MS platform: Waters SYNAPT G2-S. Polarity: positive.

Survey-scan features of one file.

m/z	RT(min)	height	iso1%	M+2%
162.092	1.93	1.2e3	-	-
236.128	1.99	2.1e3	-	-
234.113	1.99	2.1e3	-	-
141.056	1.99	2.1e3	-	-
183.065	1.99	1.8e3	-	-
264.122	1.99	1.7e3	-	-
304.118	1.99	1.6e3	-	-
241.119	1.99	1.6e3	-	-
294.134	1.99	1.1e3	-	-
182.118	2.05	2.1e3	-	-
123.081	2.05	2.0e3	-	-
288.122	2.05	2.0e3	-	-
218.118	2.05	1.6e3	-	-
248.129	2.05	1.6e3	-	-
306.134	2.05	1.6e3	-	-
135.044	2.05	1.4e3	-	-
282.133	2.05	1.4e3	-	-
369.116	2.05	1.2e3	-	-
151.112	2.05	9.7e2	-	-
279.093	2.13	1.9e3	-	-
181.086	2.13	1.8e3	-	-
425.142	2.13	1.8e3	-	-
227.126	2.19	2.1e3	-	-
359.132	2.19	2.0e3	-	-
367.136	2.19	1.8e3	-	-
318.133	2.19	1.4e3	-	-
260.128	2.19	1.1e3	-	-
290.138	2.19	1.1e3	-	-
276.124	2.27	2.0e3	-	-
290.105	2.33	2.1e3	-	-
313.161	2.33	2.0e3	-	-
249.074	2.41	2.0e3	-	-
323.111	2.41	1.7e3	-	-
357.115	2.41	1.6e3	-	-
351.142	2.41	1.4e3	-	-
269.098	2.41	1.3e3	-	-
233.080	2.41	1.3e3	-	-
443.152	2.41	9.8e2	-	-
189.127	2.41	8.9e2	-	-
280.119	2.47	2.0e3	-	-
161.097	2.47	1.9e3	-	-
189.091	2.47	1.8e3	-	-
209.080	2.47	1.8e3	-	-
469.204	2.47	1.7e3	-	-
263.125	2.47	1.6e3	-	-
121.102	2.47	1.3e3	-	-
302.099	2.47	8.4e2	-	-
277.106	2.53	1.6e3	-	-
235.108	2.53	1.4e3	-	-
373.148	2.53	1.3e3	-	-
232.059	2.53	1.2e3	-	-
237.110	2.53	1.1e3	-	-
273.129	2.53	9.9e2	-	-
275.090	2.53	9.1e2	-	-
219.138	2.53	8.0e2	-	-
331.135	2.53	7.2e2	-	-
231.064	2.61	1.4e3	-	-
231.101	2.61	1.3e3	-	-
199.147	2.61	1.3e3	-	-
298.072	2.61	1.1e3	-	-
109.102	2.61	1.0e3	-	-
222.112	2.61	6.3e2	-	-
303.085	2.66	2.1e3	-	-
139.075	2.66	1.5e3	-	-
419.094	2.66	6.3e2	-	-
279.093	2.74	1.3e3	-	-
163.112	2.74	1.3e3	-	-
175.075	2.74	1.2e3	-	-
153.055	2.74	1.2e3	-	-
201.164	2.74	1.2e3	-	-
131.086	2.74	1.1e3	-	-
409.110	2.74	9.3e2	-	-
388.232	2.80	1.7e3	-	-
171.117	2.80	6.0e2	-	-
251.089	2.88	1.4e3	-	-
273.076	2.88	9.7e2	-	-
161.133	2.88	6.2e2	-	-
175.148	2.94	1.9e3	-	-
295.152	2.94	1.6e3	-	-
359.129	2.94	1.3e3	-	-
217.086	2.94	1.1e3	-	-
319.131	2.94	9.3e2	-	-
273.112	2.94	5.7e2	-	-
467.159	2.94	4.5e2	-	-
298.109	2.94	4.5e2	-	-
282.135	2.94	4.4e2	-	-
371.134	2.94	4.3e2	-	-
311.184	3.00	1.6e3	-	-
255.119	3.00	1.5e3	-	-
182.058	3.00	6.8e2	-	-
271.097	3.00	4.4e2	-	-
201.126	3.08	1.6e3	-	-
195.113	3.08	1.6e3	-	-
272.090	3.08	1.6e3	-	-
381.116	3.08	1.3e3	-	-
469.167	3.08	1.2e3	-	-
297.167	3.08	7.5e2	-	-
288.104	3.08	5.0e2	-	-
337.167	3.08	4.9e2	-	-
339.176	3.08	3.2e2	-	-
167.071	3.14	2.0e3	-	-
196.095	3.14	1.6e3	-	-
286.108	3.14	1.3e3	-	-
265.142	3.14	1.3e3	-	-
173.097	3.14	1.0e3	-	-
242.081	3.14	1.0e3	-	-
313.115	3.14	8.4e2	-	-
279.156	3.14	7.5e2	-	-
357.185	3.14	6.4e2	-	-
300.125	3.14	5.7e2	-	-
201.092	3.14	5.6e2	-	-
187.147	3.14	4.0e2	-	-
175.112	3.22	2.1e3	-	-
169.122	3.22	1.6e3	-	-
247.094	3.22	1.4e3	-	-
309.169	3.22	9.0e2	-	-
123.117	3.22	8.1e2	-	-
229.086	3.22	7.5e2	-	-
299.138	3.22	6.5e2	-	-
136.048	3.22	6.3e2	-	-
319.151	3.22	5.2e2	-	-
279.120	3.27	2.0e3	-	-
207.138	3.27	1.3e3	-	-
374.253	3.27	1.1e3	-	-
313.106	3.27	1.1e3	-	-
326.195	3.27	9.7e2	-	-
251.163	3.27	7.8e2	-	-
277.140	3.27	6.9e2	-	-
229.141	3.35	2.1e3	-	-
232.098	3.35	1.4e3	-	-
473.198	3.35	1.3e3	-	-
243.120	3.35	8.3e2	-	-
333.131	3.35	6.4e2	-	-
209.079	3.41	2.1e3	-	-
469.177	3.41	1.3e3	-	-
445.168	3.41	1.1e3	-	-
274.107	3.41	6.4e2	-	-
448.253	3.41	6.4e2	-	-
109.102	3.41	6.4e2	-	-
181.123	3.41	4.5e2	-	-
261.151	3.41	3.9e2	-	-
117.070	3.47	1.5e3	-	-
330.137	3.47	9.8e2	-	-
305.136	3.47	9.7e2	-	-
125.097	3.47	8.6e2	-	-
125.060	3.47	6.1e2	-	-
208.019	3.47	5.3e2	-	-
301.108	3.47	3.8e2	-	-
285.075	3.55	9.3e2	-	-
257.080	3.55	9.0e2	-	-
365.120	3.61	1.9e3	-	-
115.055	3.61	1.6e3	-	-
261.110	3.61	1.5e3	-	-
295.188	3.61	1.1e3	-	-
401.141	3.61	1.0e3	-	-
307.115	3.68	2.1e3	-	-
203.107	3.68	1.1e3	-	-
307.152	3.68	1.1e3	-	-
153.055	3.68	1.1e3	-	-
267.157	3.68	9.9e2	-	-
469.204	3.68	3.3e2	-	-
354.133	3.68	3.1e2	-	-
165.054	3.74	1.7e3	-	-
245.079	3.74	1.6e3	-	-
499.115	3.74	1.2e3	-	-
277.177	3.74	1.0e3	-	-
221.117	3.74	8.4e2	-	-
259.097	3.74	7.5e2	-	-
201.164	3.74	6.6e2	-	-
485.152	3.74	6.5e2	-	-
276.123	3.74	5.9e2	-	-
116.976	3.74	4.2e2	-	-
181.933	3.74	2.4e2	-	-
215.107	3.82	1.9e3	-	-
497.124	3.82	1.6e3	-	-
189.091	3.82	1.4e3	-	-
313.162	3.82	1.3e3	-	-
405.114	3.82	9.1e2	-	-
277.142	3.82	7.9e2	-	-
335.146	3.82	7.5e2	-	-
147.044	3.82	5.0e2	-	-
109.065	3.82	4.1e2	-	-
257.118	3.82	3.6e2	-	-
217.086	3.82	2.7e2	-	-
177.128	3.88	1.5e3	-	-
423.127	3.88	1.2e3	-	-
125.987	3.88	1.0e3	-	-
309.181	3.88	9.8e2	-	-
247.095	3.88	9.8e2	-	-
421.112	3.88	7.6e2	-	-
191.941	3.88	6.3e2	-	-
167.917	3.88	5.4e2	-	-
241.053	3.88	4.7e2	-	-
192.949	3.88	4.2e2	-	-
339.177	3.88	4.1e2	-	-
165.127	3.88	3.4e2	-	-
149.024	3.88	3.3e2	-	-
245.115	3.88	2.5e2	-	-
203.068	3.94	2.1e3	-	-
105.034	3.94	1.9e3	-	-
